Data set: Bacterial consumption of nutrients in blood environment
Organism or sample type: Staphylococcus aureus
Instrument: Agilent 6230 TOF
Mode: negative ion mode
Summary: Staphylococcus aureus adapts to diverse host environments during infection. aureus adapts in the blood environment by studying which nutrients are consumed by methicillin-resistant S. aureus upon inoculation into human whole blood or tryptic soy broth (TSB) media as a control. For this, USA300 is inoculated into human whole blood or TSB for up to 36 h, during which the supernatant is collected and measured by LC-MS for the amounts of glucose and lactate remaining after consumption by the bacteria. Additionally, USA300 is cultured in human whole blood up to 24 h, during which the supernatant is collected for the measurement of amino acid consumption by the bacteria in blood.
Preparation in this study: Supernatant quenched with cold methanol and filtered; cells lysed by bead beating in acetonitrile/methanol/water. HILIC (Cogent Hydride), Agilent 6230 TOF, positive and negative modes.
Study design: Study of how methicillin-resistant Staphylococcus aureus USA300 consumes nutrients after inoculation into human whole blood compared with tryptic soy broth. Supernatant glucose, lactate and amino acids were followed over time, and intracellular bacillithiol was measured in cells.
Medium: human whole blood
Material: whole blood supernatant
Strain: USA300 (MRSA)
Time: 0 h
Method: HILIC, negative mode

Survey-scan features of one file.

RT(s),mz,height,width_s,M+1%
118,571.137,2.0e4,7,-
118,571.240,1.9e4,5,-
118,769.112,1.8e4,9,-
118,391.029,1.8e4,5,-
118,326.056,1.8e4,5,-
118,433.013,1.5e4,7,-
118,710.343,1.4e4,11,-
118,422.136,1.2e4,20,-
118,254.043,1.2e4,5,-
118,608.217,1.2e4,4,-
118,725.242,1.1e4,4,-
118,338.091,1.1e4,6,-
118,238.046,1.0e4,4,-
119,530.235,3.1e4,7,-
119,516.220,3.1e4,10,-
119,305.048,2.9e4,10,-
119,616.279,2.5e4,18,-
119,451.182,2.3e4,11,-
119,306.082,2.0e4,8,-
119,322.083,2.0e4,18,-
119,503.209,2.0e4,26,-
119,611.268,1.9e4,7,-
119,588.256,1.7e4,4,-
119,353.208,1.6e4,9,-
119,533.246,1.6e4,4,-
119,530.981,1.4e4,5,-
119,94.981,1.3e4,23,-
119,237.065,1.3e4,9,-
119,412.963,1.2e4,6,-
119,504.190,1.2e4,8,-
119,293.172,1.1e4,11,-
119,538.220,1.1e4,6,-
119,1011.654,1.1e4,7,-
120,189.031,4.0e4,6,-
120,337.058,2.7e4,6,-
120,771.500,2.5e4,30,56
120,537.229,2.3e4,8,-
120,265.145,2.2e4,20,-
120,250.971,1.9e4,21,-
120,158.986,1.8e4,8,-
120,107.993,1.7e4,6,-
120,105.019,1.7e4,5,-
120,158.950,1.7e4,5,-
120,517.218,1.7e4,8,-
120,212.955,1.7e4,6,-
120,309.161,1.6e4,14,-
120,471.136,1.5e4,7,-
120,239.065,1.4e4,8,-
120,690.219,1.4e4,5,-
120,252.927,1.3e4,6,-
120,807.439,1.3e4,6,-
120,192.944,1.3e4,4,-
120,128.034,1.2e4,5,-
120,140.990,1.2e4,6,-
120,792.417,1.1e4,6,-
121,112.937,3.5e4,29,-
121,489.198,3.3e4,26,34
121,214.051,3.0e4,5,-
121,741.369,2.7e4,22,-
121,501.150,2.6e4,17,-
121,176.940,2.6e4,7,-
121,497.299,2.2e4,6,-
121,785.515,2.2e4,27,-
121,203.043,2.0e4,6,-
121,221.951,2.0e4,6,-
121,254.979,1.9e4,34,-
121,751.367,1.8e4,19,-
121,130.954,1.7e4,6,-
121,752.382,1.5e4,26,-
121,393.121,1.4e4,8,-
121,363.096,1.3e4,6,-
121,175.025,1.3e4,4,-
121,459.152,1.3e4,5,-
121,579.259,1.3e4,21,-
121,402.997,1.2e4,12,-
121,137.965,1.2e4,42,-
121,164.010,1.1e4,5,-
121,856.431,1.0e4,4,-
121,323.160,1.0e4,9,-
121,168.009,9.8e3,4,-
122,535.250,4.0e4,27,35
122,828.405,2.8e4,22,49
122,391.135,2.8e4,8,-
122,707.366,2.7e4,9,45
122,842.420,2.4e4,22,49
122,721.381,2.2e4,8,51
122,133.947,2.1e4,7,-
122,145.011,1.9e4,4,-
122,161.969,1.8e4,9,-
122,433.173,1.6e4,5,-
122,821.445,1.6e4,22,-
122,615.239,1.4e4,15,-
122,899.442,1.4e4,20,-
122,814.388,1.4e4,21,-
122,693.344,1.3e4,7,-
122,711.107,1.2e4,5,-
122,190.025,1.0e4,6,-
122,782.395,1.0e4,20,-
122,100.003,1.0e4,7,-
123,582.186,1.9e4,13,-
123,654.321,1.7e4,16,-
123,171.056,1.5e4,7,-
123,635.287,1.4e4,6,-
123,600.276,1.4e4,6,-
123,415.143,1.3e4,6,-
123,913.457,1.1e4,19,-
123,984.995,1.1e4,8,-
124,697.343,4.0e4,22,39
124,173.008,3.4e4,20,-
124,587.265,3.3e4,11,-
124,711.357,3.1e4,22,-
124,540.232,2.9e4,9,-
124,219.041,2.5e4,17,-
124,421.135,1.7e4,9,-
124,154.967,1.6e4,58,-
124,712.343,1.5e4,11,-
124,613.147,1.2e4,6,-
124,303.053,1.1e4,6,-
125,267.070,2.8e4,11,-
125,727.355,2.6e4,23,50
125,683.330,2.6e4,21,56
125,154.926,2.4e4,23,-
125,447.202,2.4e4,6,-
125,566.226,2.3e4,9,-
125,461.212,2.3e4,8,-
125,666.303,2.2e4,11,-
125,680.318,1.9e4,15,-
125,713.340,1.8e4,17,-
125,685.277,1.6e4,10,-
125,738.376,1.5e4,22,-
125,298.075,1.5e4,7,-
125,709.373,1.5e4,19,-
125,420.096,1.4e4,25,-
125,181.035,1.3e4,5,-
125,694.330,1.2e4,6,-
125,699.322,1.2e4,19,-
125,567.213,9.9e3,6,-
125,511.156,9.0e3,10,-
126,352.963,3.9e4,9,-
126,917.402,2.6e4,11,50
126,624.203,1.9e4,19,-
126,466.131,1.9e4,8,-
126,550.085,1.7e4,7,-
126,537.219,1.6e4,15,-
126,652.278,1.5e4,13,-
126,499.145,1.4e4,4,-
126,330.883,1.3e4,10,-
126,295.050,1.2e4,11,-
126,252.920,1.1e4,13,-
126,463.033,9.4e3,4,-
126,863.455,9.1e3,5,-
127,649.263,3.4e4,10,37
127,543.141,2.5e4,23,-
127,638.215,2.2e4,5,-
127,657.302,1.2e4,13,-
127,524.288,1.1e4,8,-
127,798.426,8.7e3,6,-
128,583.201,4.1e4,22,-
128,216.927,3.5e4,14,-
128,336.886,3.2e4,12,-
128,428.107,2.5e4,9,-
128,599.282,2.1e4,19,-
128,485.108,2.1e4,5,-
128,360.085,1.7e4,7,-
128,509.234,1.6e4,13,-
128,554.822,1.6e4,11,-
128,538.205,1.4e4,11,-
128,456.844,1.4e4,10,-
128,873.193,1.4e4,15,-
128,768.377,1.2e4,17,-
128,481.179,1.2e4,8,-
128,668.775,1.1e4,6,-
128,672.186,1.0e4,7,-
128,471.118,1.0e4,10,-
128,472.818,8.3e3,5,-
129,584.262,3.3e4,17,44
129,434.862,2.9e4,15,-
129,436.155,2.8e4,7,-
129,532.841,2.8e4,15,-
129,518.238,2.4e4,13,-
129,294.060,2.2e4,14,-
129,560.280,1.9e4,12,-
129,480.215,1.9e4,18,-
129,522.258,1.9e4,10,-
129,380.086,1.8e4,9,-
129,510.858,1.5e4,13,-
129,652.799,1.5e4,12,-
129,640.311,1.5e4,11,-
129,474.030,1.5e4,8,-
129,797.446,1.3e4,11,-
129,352.877,1.1e4,5,-
129,236.090,1.0e4,8,-
129,570.798,1.0e4,7,-
129,332.072,1.0e4,9,-
129,580.233,8.3e3,4,-
130,524.171,3.2e4,8,37
130,351.068,2.8e4,12,-
130,323.031,2.8e4,7,-
130,370.072,2.4e4,18,-
130,334.992,2.2e4,12,-
130,608.214,1.8e4,4,-
130,572.009,1.7e4,6,-
130,510.179,1.5e4,14,-
130,463.191,1.5e4,7,-
130,286.101,1.3e4,7,-
130,264.934,1.2e4,81,-
130,441.113,1.2e4,5,-
130,450.838,1.2e4,10,-
130,336.986,1.2e4,9,-
130,428.856,1.1e4,11,-
130,416.154,9.7e3,4,-
130,578.208,9.6e3,10,-
130,750.775,8.6e3,7,-
130,1017.973,8.1e3,6,-
131,421.007,3.8e4,15,-
131,176.936,3.2e4,12,-
131,278.980,3.1e4,9,-
131,337.053,3.0e4,15,-
131,602.213,2.7e4,13,-
131,504.052,1.9e4,15,-
131,630.817,1.8e4,12,-
131,344.049,1.8e4,4,-
131,541.240,1.4e4,11,-
131,475.195,1.4e4,6,-
131,435.031,1.2e4,8,-
131,298.069,1.2e4,4,-
131,548.816,1.0e4,9,-
131,564.204,8.7e3,7,-
131,323.162,8.2e3,5,-
131,328.182,8.0e3,7,-
132,196.941,2.6e4,7,-
132,533.262,2.6e4,13,-
132,442.018,2.6e4,11,-
132,469.111,2.5e4,11,-
132,595.272,2.4e4,11,-
132,133.924,2.4e4,8,-
132,305.041,2.3e4,4,-
132,254.916,2.3e4,18,-
132,690.217,2.2e4,7,-
132,390.890,2.1e4,12,-
132,299.149,1.9e4,10,-
132,621.161,1.7e4,9,-
132,397.117,1.6e4,7,-
132,294.926,1.5e4,14,-
132,288.999,1.4e4,8,-
132,197.891,1.0e4,14,-
133,396.128,3.3e4,6,-
133,222.977,2.7e4,10,-
133,642.300,2.5e4,22,55
133,146.922,2.1e4,137,-
133,156.997,1.7e4,42,-
133,656.300,1.6e4,8,-
133,343.025,1.4e4,7,-
133,223.035,1.4e4,9,-
133,1011.652,1.2e4,9,81
133,1025.667,1.1e4,6,73
133,786.519,1.1e4,19,-
133,765.211,1.1e4,7,-
133,757.484,1.0e4,7,-
133,799.526,8.1e3,5,-
134,606.255,3.5e4,24,-
134,591.151,3.2e4,18,-
134,628.287,3.1e4,22,-
134,806.435,3.1e4,10,42
134,565.264,2.4e4,6,-
134,451.190,2.3e4,12,-
134,515.157,1.6e4,12,-
134,232.933,1.4e4,76,-
134,792.416,1.3e4,8,-
134,552.247,1.2e4,5,-
134,737.377,1.1e4,13,-
134,751.386,1.1e4,5,-
134,623.270,9.8e3,7,-
134,322.079,9.0e3,11,-
134,178.839,8.4e3,14,-
134,834.469,8.4e3,4,-
134,352.088,8.1e3,5,-
135,634.288,3.8e4,25,43
135,629.277,1.6e4,29,-
135,724.356,1.0e4,17,-
135,723.362,9.0e3,7,-
135,531.227,8.9e3,7,-
135,856.434,8.1e3,5,-
136,699.188,3.0e4,10,43
136,551.252,2.5e4,8,-
136,439.920,2.2e4,5,-
136,707.364,2.2e4,8,-
136,587.264,1.9e4,10,-
136,537.897,1.5e4,5,-
136,648.301,1.5e4,23,-
136,603.225,1.2e4,16,-
136,685.286,1.1e4,5,-
136,725.351,8.7e3,9,-
137,417.937,3.6e4,7,-
137,341.942,2.6e4,6,-
137,540.235,2.3e4,8,-
137,601.217,1.5e4,13,-
137,441.107,1.3e4,5,-
137,556.249,1.0e4,10,-
137,247.027,9.5e3,10,-
138,243.965,2.4e4,7,-
138,447.205,2.4e4,7,-
138,564.934,2.0e4,5,-
138,461.217,2.0e4,6,38
138,466.958,1.8e4,15,-
138,319.961,1.6e4,5,-
138,689.948,1.3e4,5,-
138,667.969,1.1e4,4,-
138,619.271,1.1e4,7,-
138,959.987,8.5e3,124,-
138,364.094,8.5e3,7,-
139,367.093,3.1e4,6,-
139,223.983,1.8e4,9,-
139,181.967,1.3e4,9,-
139,171.058,1.2e4,10,-
139,181.033,1.1e4,5,-
139,198.025,8.7e3,7,-
139,446.972,6.9e3,11,-
140,433.113,2.6e4,8,-
140,591.971,1.7e4,12,-
140,716.986,1.2e4,9,-
140,842.002,9.9e3,8,-
140,944.438,9.5e3,9,-
140,348.997,8.2e3,9,-
140,272.003,7.4e3,12,-
141,493.995,2.4e4,12,-
141,820.019,1.9e4,9,30
141,695.003,1.9e4,10,-
141,510.073,1.9e4,5,-
141,510.144,1.8e4,7,-
141,235.998,1.4e4,10,-
141,569.989,1.2e4,12,-
141,945.037,1.1e4,7,-
141,676.295,9.5e3,8,-
141,1038.003,8.6e3,12,-
141,286.979,8.3e3,12,-
142,624.064,3.0e4,7,22
142,722.041,2.9e4,7,22
142,749.078,2.2e4,7,-
142,847.057,2.1e4,7,32
142,345.095,1.6e4,6,-
142,874.095,1.4e4,5,-
142,972.073,1.0e4,5,-
142,396.020,1.0e4,7,-
142,1092.048,9.3e3,32,-
142,994.054,7.8e3,5,-
142,1097.091,7.6e3,4,-
142,999.112,7.6e3,5,-
142,1189.172,7.1e3,5,-
142,1023.078,7.0e3,4,-
142,1070.052,6.3e3,5,-
142,896.072,6.2e3,4,-
143,126.003,3.8e4,12,-
143,841.165,2.9e4,7,31
143,619.008,2.3e4,10,-
143,521.029,1.8e4,8,-
143,79.957,1.5e4,12,-
143,939.144,1.4e4,8,-
143,966.167,1.3e4,4,-
143,646.044,1.2e4,8,-
143,744.023,1.2e4,7,-
143,1064.157,1.2e4,7,-
143,464.211,1.1e4,13,-
143,863.144,1.1e4,7,-
143,869.038,9.5e3,7,-
143,1045.014,9.1e3,10,-
143,771.058,8.7e3,5,-
143,667.981,7.8e3,5,-
143,716.155,7.1e3,4,-
143,751.079,7.0e3,5,-
143,1086.138,6.9e3,5,-
144,613.120,2.7e4,9,-
144,814.130,2.0e4,9,34
144,961.121,8.3e3,7,-
144,912.103,7.4e3,8,-
144,1059.097,6.8e3,6,-
145,306.084,1.9e4,12,-
145,836.109,1.2e4,10,-
145,738.135,9.2e3,8,-
146,385.134,1.2e4,14,-
146,934.087,8.5e3,10,-
146,599.227,8.1e3,8,-
146,476.114,8.0e3,13,-
146,719.204,7.6e3,9,-
147,598.216,2.5e4,6,-
147,584.283,1.3e4,11,-
147,711.097,1.1e4,10,-
147,662.076,8.5e3,11,-
148,133.921,2.1e4,30,-
148,380.086,1.4e4,13,-
148,524.085,1.2e4,15,-
148,720.287,9.2e3,22,54
148,809.071,8.8e3,12,-
148,295.063,8.4e3,11,-
148,626.291,7.7e3,18,-
149,479.227,2.9e4,9,-
149,294.066,2.4e4,11,-
149,521.267,2.0e4,5,-
149,244.065,1.8e4,12,-
149,293.062,1.5e4,9,-
